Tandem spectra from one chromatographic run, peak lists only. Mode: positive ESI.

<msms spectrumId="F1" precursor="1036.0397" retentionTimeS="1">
<m_z>98.065 115.038 115.062 526.497 922.000 943.995 944.153 944.995 945.983 946.146</m_z>
<relInt>6.6 16.9 7.4 6.5 8.2 100.0 5.4 31.0 4.4 6.7</relInt>
</msms>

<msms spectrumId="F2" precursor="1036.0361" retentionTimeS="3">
<m_z>115.037 526.502 526.994 922.035 943.994 945.001 946.007</m_z>
<relInt>34.8 11.5 7.2 4.8 100.0 17.8 5.9</relInt>
</msms>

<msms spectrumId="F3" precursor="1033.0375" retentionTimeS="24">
<m_z>115.036 526.508 527.524 609.327 724.231 922.019 943.989 944.985 945.986</m_z>
<relInt>17.4 15.6 7.0 6.7 7.2 5.0 100.0 12.9 4.9</relInt>
</msms>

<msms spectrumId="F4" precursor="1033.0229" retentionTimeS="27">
<m_z>115.037 175.043 526.509 943.989 944.180 944.986 945.987</m_z>
<relInt>20.0 6.7 16.3 100.0 6.2 14.2 5.3</relInt>
</msms>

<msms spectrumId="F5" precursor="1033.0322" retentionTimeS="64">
<m_z>115.037 226.043 520.397 526.505 527.014 527.509 530.101 535.507 547.032 562.856 572.547 645.883 712.710 797.636 863.234 883.625 920.746 923.088 943.841 943.890 943.991 944.147 944.385 944.995 945.736 946.016 948.991 962.021</m_z>
<relInt>27.0 4.8 5.4 24.7 9.3 6.4 5.3 5.7 8.6 6.6 6.1 5.4 5.2 5.4 4.7 4.3 6.3 4.2 4.9 5.3 100.0 6.4 11.8 31.0 4.3 5.3 4.2 4.1</relInt>
</msms>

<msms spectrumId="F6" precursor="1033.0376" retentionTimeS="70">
<m_z>76.883 115.036 207.219 267.103 526.504 527.009 572.523 573.537 592.786 683.852 732.310 748.864 776.234 797.828 838.083 839.816 847.681 901.873 924.037 941.992 943.992 944.098 944.917 944.995 946.011 946.647 946.696 946.959</m_z>
<relInt>5.3 20.7 5.7 4.8 18.6 12.0 4.6 4.1 7.9 5.7 6.1 5.9 5.1 6.1 7.2 4.2 5.6 4.1 4.7 4.7 100.0 8.4 4.1 13.7 4.9 4.3 6.9 7.8</relInt>
</msms>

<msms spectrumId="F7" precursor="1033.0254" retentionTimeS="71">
<m_z>115.036 223.046 233.118 236.063 435.458 526.504 526.588 527.012 530.147 535.475 535.509 572.547 688.883 707.059 736.733 740.277 742.415 780.438 812.947 828.832 909.279 922.014 923.989 925.506 943.995 944.373 944.995 945.984</m_z>
<relInt>26.3 3.4 5.9 4.1 4.0 19.5 4.2 4.8 3.8 5.5 9.5 4.4 6.2 3.2 3.7 3.9 2.8 3.5 3.2 2.9 3.2 3.0 4.3 2.8 100.0 4.6 12.8 5.7</relInt>
</msms>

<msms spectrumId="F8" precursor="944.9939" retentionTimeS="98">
<m_z>115.034 233.121 307.997 373.140 550.870 596.820 612.860 628.894 632.779 637.900 643.747 692.916 693.759 695.766 696.825 708.291 718.842 736.290 774.656 783.717 784.864 786.134 805.893 816.487 853.629 908.307 938.876 945.002</m_z>
<relInt>38.5 62.3 45.9 26.2 27.9 50.8 34.4 41.8 27.0 26.2 25.4 34.4 24.6 41.8 49.2 29.5 47.5 41.0 27.0 38.5 32.0 45.9 41.0 41.0 36.1 24.6 30.3 100.0</relInt>
</msms>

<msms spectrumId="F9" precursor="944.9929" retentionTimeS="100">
<m_z>132.985 176.039 255.964 330.698 423.461 568.681 608.714 620.210 646.732 660.300 669.152 716.180 759.865 782.783 829.627 838.871 841.233 841.303 849.429 896.960 943.365 944.997</m_z>
<relInt>17.8 18.3 19.9 15.4 11.2 12.9 20.7 22.0 21.2 19.1 16.2 16.6 20.3 21.6 10.4 12.5 13.3 11.2 17.8 22.8 14.9 100.0</relInt>
</msms>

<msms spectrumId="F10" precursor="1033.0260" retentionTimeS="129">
<m_z>107.036 109.081 115.037 115.058 186.071 484.470 510.410 519.463 526.497 527.004 527.496 572.545 574.332 735.821 871.771 893.284 924.042 928.604 942.346 943.548 943.890 943.990 944.992 945.143 945.998 948.984 971.016 987.158</m_z>
<relInt>6.0 7.7 16.8 4.4 6.8 6.5 7.6 5.2 5.2 10.5 7.2 8.5 6.6 6.2 4.5 5.3 5.8 4.6 5.2 4.9 4.9 100.0 32.4 7.4 12.2 6.8 6.2 6.6</relInt>
</msms>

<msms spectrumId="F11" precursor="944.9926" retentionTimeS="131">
<m_z>251.112 270.120 315.947 372.081 380.922 383.444 401.257 596.975 602.911 655.935 658.350 658.758 659.779 662.836 691.750 692.995 732.842 736.113 741.895 747.809 795.033 854.902 902.977 933.420 936.715 943.420 944.993</m_z>
<relInt>19.5 11.8 22.8 20.3 27.7 34.2 16.7 14.6 18.7 26.4 22.0 22.0 25.6 36.6 21.5 12.6 18.3 10.2 13.8 10.2 14.2 14.6 13.4 17.9 14.2 20.7 100.0</relInt>
</msms>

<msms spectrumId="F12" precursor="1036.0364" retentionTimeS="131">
<m_z>114.070 115.037 115.064 119.019 140.976 175.035 223.048 526.513 526.993 548.069 617.085 654.454 669.347 766.362 776.826 788.924 797.204 826.212 837.714 884.678 913.846 922.000 943.987 944.120 944.336 944.997 946.003 974.991</m_z>
<relInt>5.1 28.2 4.6 4.2 5.7 3.5 5.0 10.9 7.2 4.8 4.0 3.6 5.2 3.4 3.7 4.6 4.6 6.4 5.7 3.4 4.9 10.0 100.0 3.5 6.1 44.9 3.9 4.6</relInt>
</msms>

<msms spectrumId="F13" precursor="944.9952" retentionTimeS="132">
<m_z>175.032 223.115 409.100 425.993 456.990 483.652 552.883 643.036 662.893 670.649 682.261 698.826 711.792 744.469 748.983 754.860 767.034 778.583 822.742 827.092 852.120 859.022 882.226 899.730 924.641 926.969 927.072 944.997</m_z>
<relInt>32.1 41.0 52.7 32.1 51.8 39.3 33.9 51.8 45.5 25.9 41.0 36.6 31.2 43.7 32.1 33.9 37.5 53.6 25.0 26.8 29.5 33.9 49.1 35.7 21.4 25.0 21.4 100.0</relInt>
</msms>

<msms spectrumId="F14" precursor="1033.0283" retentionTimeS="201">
<m_z>115.034 115.092 116.040 273.045 445.945 490.127 526.510 526.656 526.995 549.061 560.895 572.538 713.730 740.764 756.505 777.353 778.761 787.981 800.930 857.258 921.988 938.956 943.774 943.989 944.177 944.994 945.999 1009.228</m_z>
<relInt>8.6 5.3 8.3 6.8 9.4 6.4 11.5 7.2 17.2 6.6 8.4 6.4 4.8 6.4 4.6 4.6 5.0 5.0 5.1 5.0 5.8 5.4 5.9 100.0 15.6 24.3 5.5 5.5</relInt>
</msms>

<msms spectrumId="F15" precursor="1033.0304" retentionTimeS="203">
<m_z>115.035 211.066 213.104 326.263 487.082 495.267 526.508 527.008 527.514 527.546 529.507 530.482 587.749 742.069 769.227 779.183 789.097 874.420 877.173 901.724 940.620 943.640 943.799 943.993 944.911 944.997 945.094 945.957</m_z>
<relInt>21.1 6.3 8.5 7.3 10.1 7.6 17.0 8.4 8.1 10.1 12.9 9.0 6.0 7.1 6.2 7.3 8.2 8.1 7.0 6.5 7.0 7.6 10.2 100.0 10.7 60.7 8.2 7.6</relInt>
</msms>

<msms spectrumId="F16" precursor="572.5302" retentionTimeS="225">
<m_z>82.983 111.092 131.005 151.005 327.107 344.183 367.017 379.937 410.963 434.479 435.039 446.016 451.470 471.143 482.088 506.197 507.513 511.857 526.508 527.017 527.756 528.003 530.088 531.054 531.659 535.492 535.585 543.476</m_z>
<relInt>10.9 11.3 27.6 10.7 11.5 10.9 11.1 10.1 12.2 10.7 14.4 11.5 12.4 12.4 11.3 12.4 10.3 10.3 100.0 12.2 10.5 16.3 10.5 10.1 12.2 15.7 10.7 12.0</relInt>
</msms>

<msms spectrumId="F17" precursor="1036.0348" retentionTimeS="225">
<m_z>115.035 116.040 135.004 204.063 219.109 233.130 285.093 413.280 503.111 526.504 527.004 528.492 535.521 610.834 710.239 717.942 740.861 786.809 800.862 822.172 838.756 922.022 929.859 943.591 943.990 944.987 945.130 945.992</m_z>
<relInt>31.8 8.5 7.3 6.1 7.2 6.7 9.6 8.8 6.6 23.4 13.4 8.7 10.9 6.3 7.6 7.2 7.2 6.1 6.4 10.4 6.6 9.7 6.3 6.1 100.0 35.5 6.7 11.0</relInt>
</msms>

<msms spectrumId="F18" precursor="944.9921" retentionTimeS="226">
<m_z>132.991 135.005 300.167 379.960 398.153 447.874 506.868 584.072 614.347 672.436 680.746 699.000 699.851 702.778 720.928 723.637 729.289 734.873 744.019 755.985 762.712 763.009 771.047 818.647 852.932 924.665 941.991 944.988</m_z>
<relInt>29.6 27.2 33.1 28.4 42.6 26.0 21.3 27.2 41.4 23.1 22.5 21.3 29.6 20.7 29.6 40.3 21.3 35.5 29.0 21.9 32.0 27.2 20.7 21.9 27.8 21.9 30.2 100.0</relInt>
</msms>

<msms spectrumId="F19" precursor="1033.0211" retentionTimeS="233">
<m_z>115.037 131.014 249.081 283.099 526.513 526.583 527.016 527.126 528.505 535.263 644.005 669.923 761.900 817.777 853.414 865.812 922.064 925.868 942.791 943.988 944.090 944.148 944.226 944.446 944.980 945.999 969.406 996.988</m_z>
<relInt>20.6 5.9 5.4 6.3 9.7 6.6 12.7 5.8 5.5 4.5 6.6 5.6 5.1 6.2 4.6 5.4 7.8 4.8 6.0 100.0 5.6 5.4 5.1 4.5 16.3 4.5 8.5 6.7</relInt>
</msms>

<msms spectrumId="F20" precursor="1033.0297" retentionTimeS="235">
<m_z>115.036 267.096 488.988 490.021 525.594 526.507 526.540 527.040 535.502 536.022 553.832 572.551 667.923 695.892 718.006 760.737 805.797 812.726 818.858 857.852 860.345 878.740 918.232 924.798 943.677 943.993 944.110 944.990</m_z>
<relInt>31.0 8.8 10.3 10.9 10.3 21.4 10.7 9.2 9.8 9.0 9.4 25.9 8.3 8.5 14.7 10.5 10.0 10.3 8.8 9.6 12.2 14.1 8.1 9.6 11.3 100.0 9.8 17.7</relInt>
</msms>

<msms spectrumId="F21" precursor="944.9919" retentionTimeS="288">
<m_z>132.985 177.056 228.044 260.006 359.018 398.074 425.727 584.919 589.862 645.863 662.960 665.178 666.178 688.919 692.242 706.837 721.665 734.954 736.453 739.818 777.010 777.071 819.068 829.828 893.463 895.497 922.008 944.997</m_z>
<relInt>43.5 34.5 35.9 27.6 24.1 29.0 24.1 40.0 29.7 26.2 27.6 33.8 32.4 26.2 32.4 33.8 26.2 28.3 33.1 34.5 29.0 24.8 31.0 44.8 28.3 24.8 29.7 100.0</relInt>
</msms>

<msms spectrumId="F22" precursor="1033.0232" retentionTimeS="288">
<m_z>115.035 145.053 152.072 162.048 175.033 176.062 298.077 320.340 355.217 466.907 526.503 527.017 572.513 573.023 582.959 720.939 814.835 845.853 872.082 878.010 881.902 896.270 941.925 943.987 944.990 952.933 970.955 992.838</m_z>
<relInt>12.6 11.0 8.7 9.5 10.0 9.3 11.6 10.0 8.2 7.7 9.3 8.7 6.9 8.0 7.7 7.4 8.0 8.9 9.2 7.7 9.7 6.9 9.2 100.0 30.7 9.2 6.7 7.0</relInt>
</msms>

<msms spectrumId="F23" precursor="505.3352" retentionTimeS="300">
<m_z>79.887 136.084 172.105 175.027 189.091 191.004 207.801 219.039 227.969 241.296 250.838 251.954 277.078 283.943 289.004 298.911 304.939 328.933 339.073 339.222 341.234 341.261 395.172 407.217 413.255 415.279 416.267 505.331</m_z>
<relInt>14.9 14.9 13.7 11.6 14.2 14.2 20.8 17.3 13.5 12.3 14.0 14.0 13.5 14.0 11.1 14.9 12.6 14.7 12.1 15.4 21.3 19.9 10.9 11.4 11.8 12.1 10.9 100.0</relInt>
</msms>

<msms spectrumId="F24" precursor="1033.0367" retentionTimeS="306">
<m_z>115.037 135.005 158.963 302.023 461.101 526.502 527.524 530.679 585.222 634.030 642.921 667.539 681.723 683.930 728.341 741.966 753.851 772.838 809.324 881.354 882.800 896.717 921.495 928.987 943.992 944.117 944.148 944.995</m_z>
<relInt>17.3 12.5 9.0 9.6 9.7 9.7 9.4 10.5 7.8 11.9 10.1 8.7 8.3 8.1 10.8 9.2 9.2 7.9 9.9 8.1 9.4 8.5 11.7 10.8 100.0 8.7 11.4 12.3</relInt>
</msms>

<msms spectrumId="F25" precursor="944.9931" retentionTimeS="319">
<m_z>86.096 241.080 295.112 383.429 435.943 488.306 557.868 599.815 605.339 620.785 660.934 676.976 720.854 721.008 731.622 744.952 745.354 762.614 781.615 787.072 793.728 811.230 812.958 843.040 854.106 887.418 904.836 944.995</m_z>
<relInt>34.0 26.0 28.0 27.0 27.5 18.0 19.0 23.0 25.0 19.5 21.0 21.5 23.0 27.0 22.0 19.5 19.5 21.5 23.5 21.5 19.0 18.0 17.5 27.0 26.5 19.5 19.0 100.0</relInt>
</msms>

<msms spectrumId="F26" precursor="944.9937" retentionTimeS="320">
<m_z>175.033 209.078 211.144 230.114 241.185 253.021 280.120 316.927 329.113 342.007 348.182 380.961 487.955 506.676 544.826 568.122 574.542 622.802 653.382 660.980 674.929 710.891 757.008 776.755 798.900 838.636 856.880 945.002</m_z>
<relInt>37.0 41.2 49.6 48.7 44.5 35.3 49.6 35.3 42.0 48.7 45.4 38.7 36.1 36.1 36.1 37.0 37.0 38.7 46.2 34.5 42.0 35.3 42.9 40.3 37.0 34.5 43.7 100.0</relInt>
</msms>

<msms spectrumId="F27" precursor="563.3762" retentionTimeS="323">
<m_z>124.128 176.057 188.959 207.136 245.003 255.100 266.967 278.151 312.894 316.018 320.041 323.987 332.886 337.095 340.890 350.969 354.131 357.201 358.894 360.919 361.233 361.966 381.962 401.456 418.986 450.987 509.342 563.381</m_z>
<relInt>13.7 9.1 13.1 10.9 11.3 12.6 9.5 10.2 12.9 8.9 12.9 10.6 14.0 11.5 9.5 10.2 11.1 10.2 9.8 8.9 10.2 10.6 11.5 16.8 11.3 11.3 9.1 100.0</relInt>
</msms>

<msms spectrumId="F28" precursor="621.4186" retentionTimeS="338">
<m_z>129.109 131.003 135.000 149.011 230.244 237.004 263.296 293.999 325.951 331.219 334.876 380.961 382.977 384.929 392.233 398.744 400.978 403.015 439.018 484.965 490.210 499.950 520.874 528.930 540.025 541.015 567.369 621.420</m_z>
<relInt>8.0 10.0 7.0 9.3 7.8 7.3 7.0 7.5 10.2 19.5 8.9 7.5 10.5 7.2 8.6 9.1 7.7 7.3 9.7 10.5 7.3 8.1 7.3 7.3 9.6 8.3 7.5 100.0</relInt>
</msms>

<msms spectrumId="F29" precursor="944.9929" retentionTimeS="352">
<m_z>115.032 131.000 161.023 236.032 254.954 307.984 376.971 492.339 514.857 531.109 586.150 587.084 602.101 607.008 665.449 666.953 680.845 687.334 796.480 828.986 829.719 834.060 847.635 856.984 907.008 941.467 943.329 945.001</m_z>
<relInt>71.6 81.1 66.2 63.5 59.5 79.8 51.3 100.0 46.0 75.7 60.8 44.6 54.1 68.9 47.3 55.4 64.9 87.8 46.0 55.4 51.3 73.0 58.1 59.5 46.0 62.2 48.7 79.8</relInt>
</msms>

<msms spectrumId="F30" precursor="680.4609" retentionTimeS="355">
<m_z>135.014 149.011 299.252 306.190 308.001 345.427 351.193 359.384 394.058 412.929 420.982 438.908 451.973 453.224 468.885 478.816 496.963 498.733 508.795 525.867 529.992 534.183 558.817 599.952 618.306 619.072 635.062 680.461</m_z>
<relInt>26.9 31.0 24.9 25.9 47.2 27.9 25.9 26.4 25.9 32.0 36.5 23.4 29.4 35.5 24.9 29.9 31.0 24.9 34.5 29.9 24.9 24.4 25.4 23.9 27.4 26.9 28.9 100.0</relInt>
</msms>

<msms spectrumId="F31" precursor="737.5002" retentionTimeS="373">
<m_z>117.086 119.095 134.113 141.169 186.077 220.920 232.127 234.170 318.961 329.228 330.922 332.950 339.036 387.241 427.217 447.159 450.963 452.273 455.852 459.037 470.807 545.935 572.927 599.490 603.883 622.991 625.086 737.499</m_z>
<relInt>13.2 15.1 10.8 16.6 12.1 16.2 11.0 13.4 11.2 15.3 11.9 11.7 9.9 12.1 10.6 13.0 11.9 11.2 11.0 11.4 12.7 12.1 10.6 11.7 10.2 10.4 10.6 100.0</relInt>
</msms>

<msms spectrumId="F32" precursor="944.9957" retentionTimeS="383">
<m_z>135.005 151.005 177.042 246.924 253.961 296.989 349.117 372.211 399.435 406.194 421.010 546.762 547.041 681.145 687.448 773.047 775.680 816.743 827.001 842.728 851.157 852.979 879.058 881.110 888.389 909.093 943.157 944.988</m_z>
<relInt>33.2 22.3 51.1 24.5 37.5 21.7 24.5 28.8 32.6 24.5 29.3 27.2 25.5 28.8 22.8 28.3 20.7 21.7 24.5 23.9 28.8 24.5 23.4 25.0 31.0 24.5 24.5 100.0</relInt>
</msms>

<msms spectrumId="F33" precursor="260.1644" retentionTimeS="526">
<m_z>92.075 104.048 105.030 130.066 142.068 146.063 147.067 162.051 168.078 170.095 175.063 176.033 176.070 176.913 177.225 178.846 186.055 186.793 187.098 188.071 189.070 205.101 258.141 260.168</m_z>
<relInt>16.0 13.1 13.3 12.2 10.2 39.3 22.7 11.8 8.4 10.9 100.0 14.4 14.9 5.1 6.0 5.1 10.0 7.3 9.8 22.7 12.2 14.0 11.3 62.5</relInt>
</msms>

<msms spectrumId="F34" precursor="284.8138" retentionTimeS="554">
<m_z>116.045 118.967 121.018 142.064 142.080 146.057 147.066 174.054 175.060 176.062 186.054 186.096 187.056 188.069 189.088 190.090 193.872 200.068 201.074 202.089 211.124 214.080 227.025 228.134</m_z>
<relInt>8.0 10.5 5.9 10.6 15.2 10.3 8.2 16.5 30.0 14.3 100.0 9.9 12.4 31.0 10.6 9.3 8.2 10.3 10.1 9.5 12.0 10.6 5.1 7.6</relInt>
</msms>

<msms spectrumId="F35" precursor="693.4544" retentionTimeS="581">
<m_z>95.086 125.093 130.094 146.113 181.155 211.094 216.926 227.124 268.150 343.119 351.212 437.216 437.256 483.362 505.347 551.495 551.571 552.506 553.502 579.250 589.293 591.340 655.554 691.364 691.400 691.456 691.496 693.452</m_z>
<relInt>14.9 14.2 11.0 14.6 11.0 31.6 11.5 13.6 11.0 14.0 13.0 16.3 13.8 21.0 28.2 39.3 11.9 18.5 17.8 11.9 11.5 11.9 12.7 14.6 12.5 21.9 12.1 100.0</relInt>
</msms>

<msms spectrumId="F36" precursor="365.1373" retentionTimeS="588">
<m_z>87.041 96.078 155.105 162.211 184.181 184.880 186.055 197.029 238.234 265.077 273.223 308.232 317.150 317.316 322.169 350.318 363.182 363.307</m_z>
<relInt>80.0 78.6 62.8 42.8 77.1 82.9 50.0 65.7 58.6 60.0 52.9 80.0 78.6 64.3 60.0 64.3 100.0 82.9</relInt>
</msms>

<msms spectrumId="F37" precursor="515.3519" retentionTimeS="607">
<m_z>162.994 175.035 176.078 203.065 221.141 242.845 256.260 273.256 282.177 283.260 284.277 284.312 286.811 329.240 359.203 381.788 387.073 392.367 397.269 461.318 468.437 469.317 496.414 511.187 513.409 513.464 513.511 515.354</m_z>
<relInt>8.1 6.5 6.7 9.2 10.5 6.8 8.9 8.1 6.7 6.7 7.7 7.3 8.6 6.5 7.3 6.5 6.7 6.5 6.8 8.0 10.0 7.6 7.1 7.1 100.0 9.7 15.3 26.9</relInt>
</msms>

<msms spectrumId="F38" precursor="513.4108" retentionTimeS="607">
<m_z>89.080 90.981 107.965 111.119 124.086 132.106 172.115 176.023 179.029 184.885 231.186 250.916 256.259 274.269 284.271 288.794 312.226 334.676 371.157 372.177 381.174 382.786 385.709 410.959 427.266 497.380 511.391 513.410</m_z>
<relInt>7.1 6.8 6.4 7.7 7.2 7.5 5.9 7.1 7.1 6.0 6.4 6.0 13.5 7.2 6.2 6.4 7.6 6.2 6.2 7.2 7.5 7.3 7.1 6.4 6.1 6.2 7.7 100.0</relInt>
</msms>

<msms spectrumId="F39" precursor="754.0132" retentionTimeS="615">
<m_z>87.044 88.049 99.082 157.134 160.892 171.097 175.134 200.121 203.124 204.143 229.143 231.159 234.173 258.161 258.803 261.172 287.684 293.172 345.731 396.276 399.227 427.740 567.095 591.365 604.621 662.930 750.547 754.003</m_z>
<relInt>71.2 30.1 42.0 28.3 29.7 32.9 51.1 100.0 58.4 27.4 53.0 26.9 40.2 46.6 27.4 45.7 30.6 27.9 35.6 27.9 36.1 27.9 28.8 28.8 33.3 32.4 38.8 56.2</relInt>
</msms>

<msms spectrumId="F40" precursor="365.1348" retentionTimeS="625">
<m_z>81.087 90.977 102.046 137.038 150.027 162.048 183.187 183.787 184.891 198.863 217.204 219.112 223.094 226.058 231.077 249.153 265.144 284.293 285.298 305.178 306.162 324.327 349.322 363.158 363.283</m_z>
<relInt>53.8 57.6 59.4 49.0 50.0 49.0 100.0 26.4 55.7 42.5 38.7 41.5 42.5 42.5 42.5 54.7 59.4 35.8 50.9 48.1 35.8 50.9 67.9 44.3 46.2</relInt>
</msms>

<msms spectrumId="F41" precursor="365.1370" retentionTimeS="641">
<m_z>88.042 105.036 135.116 162.055 183.179 184.888 228.104 250.901 271.190 284.292 284.993 305.154 349.318 363.328</m_z>
<relInt>78.9 74.7 77.4 80.3 78.9 100.0 84.5 69.0 81.7 52.1 57.8 38.0 88.7 60.5</relInt>
</msms>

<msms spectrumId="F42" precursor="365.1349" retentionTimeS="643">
<m_z>142.080 162.054 163.141 183.184 184.167 184.894 191.070 349.331 363.322</m_z>
<relInt>94.7 57.9 100.0 68.4 61.4 57.9 96.5 100.0 68.4</relInt>
</msms>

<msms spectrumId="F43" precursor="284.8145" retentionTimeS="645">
<m_z>77.917 105.085 107.067 124.086 134.060 157.044 160.041 170.103 174.052 175.064 185.080 185.143 185.885 186.054 187.060 188.072 189.068 200.072 201.078 202.083 204.095 208.096 221.103 242.286 249.282 256.133 268.320 270.147</m_z>
<relInt>23.5 20.0 22.0 28.5 34.0 31.5 23.0 20.5 85.5 100.0 29.5 24.0 22.0 93.5 33.5 58.0 50.5 22.5 59.5 47.5 25.0 23.0 34.0 23.5 34.0 22.5 27.5 28.5</relInt>
</msms>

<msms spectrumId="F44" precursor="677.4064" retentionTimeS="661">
<m_z>88.055 117.088 132.108 147.035 176.034 176.066 193.009 216.917 228.146 229.870 237.051 255.154 272.977 276.936 284.041 291.232 307.060 336.800 355.078 377.697 385.185 463.837 467.217 484.007 510.838 551.333 563.479 677.400</m_z>
<relInt>21.6 18.3 14.8 16.4 12.9 19.4 14.3 18.9 13.7 18.9 18.6 18.3 15.1 15.6 15.1 12.9 17.0 16.7 17.5 13.5 12.7 14.0 14.0 19.9 15.6 24.8 17.5 100.0</relInt>
</msms>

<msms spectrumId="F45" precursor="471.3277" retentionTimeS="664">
<m_z>134.016 174.048 176.065 177.074 177.164 184.921 188.927 191.028 215.088 218.921 219.206 236.026 269.089 283.263 343.185 425.317 427.262 427.308 466.409 468.296 468.412 469.260 469.306 469.393 469.729 471.327</m_z>
<relInt>7.3 10.5 19.2 16.2 8.2 12.2 10.1 11.7 5.6 9.1 12.6 10.3 12.4 18.7 12.2 9.1 6.6 17.1 5.9 7.0 5.9 9.4 15.9 27.6 15.7 100.0</relInt>
</msms>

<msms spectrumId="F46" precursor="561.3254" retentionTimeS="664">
<m_z>88.047 109.069 184.888 197.112 210.062 216.931 219.098 223.873 247.033 252.986 265.196 282.277 288.152 290.947 303.832 310.300 318.088 337.972 356.871 391.800 515.323 519.400 527.222 558.413 559.382 559.519 559.621 561.327</m_z>
<relInt>10.2 16.3 12.0 14.0 12.2 11.8 16.9 12.2 10.9 14.9 11.8 15.6 11.4 9.8 15.8 21.8 10.0 14.9 13.6 10.0 18.3 10.0 10.5 12.0 46.3 70.2 11.1 100.0</relInt>
</msms>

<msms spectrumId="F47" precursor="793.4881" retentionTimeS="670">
<m_z>90.974 117.087 130.160 176.068 177.074 215.135 247.112 285.836 309.245 313.204 323.987 365.998 385.339 439.183 474.702 489.331 493.041 554.966 582.988 584.112 623.334 636.967 722.826 725.019 750.008 763.027 791.549 793.490</m_z>
<relInt>18.2 12.2 14.4 14.1 14.8 14.8 12.0 13.9 18.9 11.2 11.0 10.5 12.9 15.3 16.7 14.1 12.7 12.4 12.4 11.5 10.8 10.5 11.2 12.2 11.0 12.9 15.3 100.0</relInt>
</msms>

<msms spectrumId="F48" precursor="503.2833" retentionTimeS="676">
<m_z>85.103 161.018 162.999 176.063 182.896 211.058 248.210 270.143 298.977 301.229 302.265 320.857 321.249 343.222 354.232 388.855 399.245 400.244 437.207 443.196 457.286 458.267 459.301 460.209 460.320 501.333 501.455 503.284</m_z>
<relInt>14.7 13.5 11.1 8.7 11.3 8.7 9.3 8.3 8.3 8.9 9.9 8.3 10.1 10.1 12.3 11.7 9.5 9.5 8.1 9.3 9.9 8.0 11.3 7.6 7.6 8.9 8.0 100.0</relInt>
</msms>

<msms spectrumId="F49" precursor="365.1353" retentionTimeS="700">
<m_z>90.978 114.096 157.084 158.961 166.159 175.064 176.066 184.189 238.243 243.063 293.128 299.046 307.113 308.061 350.329</m_z>
<relInt>92.0 69.8 84.1 57.1 38.1 100.0 58.7 52.4 57.1 87.3 92.0 58.7 65.1 76.2 100.0</relInt>
</msms>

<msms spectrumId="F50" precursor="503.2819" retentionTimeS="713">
<m_z>109.106 145.000 161.806 162.048 162.069 176.069 181.948 184.073 200.949 252.878 253.132 255.049 261.146 284.973 295.020 312.041 313.246 316.983 334.193 371.159 399.238 400.246 438.188 457.286 458.281 465.251 493.791 503.282</m_z>
<relInt>19.1 11.3 12.2 11.3 13.1 22.3 12.4 11.5 12.6 20.9 14.5 12.9 14.7 16.3 11.5 12.4 15.9 12.2 11.0 26.2 14.0 17.0 11.3 19.5 16.1 12.4 16.6 100.0</relInt>
</msms>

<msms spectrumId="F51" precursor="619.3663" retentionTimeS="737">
<m_z>158.970 163.050 176.062 208.894 240.235 241.040 243.943 324.338 333.201 367.010 389.065 389.933 419.002 419.930 427.303 439.212 502.389 515.317 532.957 538.968 553.178 573.364 578.977 600.536 616.567 617.387 617.433 619.363</m_z>
<relInt>12.2 11.9 17.1 10.8 13.1 10.5 17.3 11.5 10.5 10.8 11.9 10.5 10.8 12.6 10.8 10.8 11.5 19.7 10.5 16.6 14.1 16.4 15.5 12.4 22.7 12.9 11.5 100.0</relInt>
</msms>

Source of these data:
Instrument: maXis
Run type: blank
Study: CF Strains Todd Hewitt Agar
Accession: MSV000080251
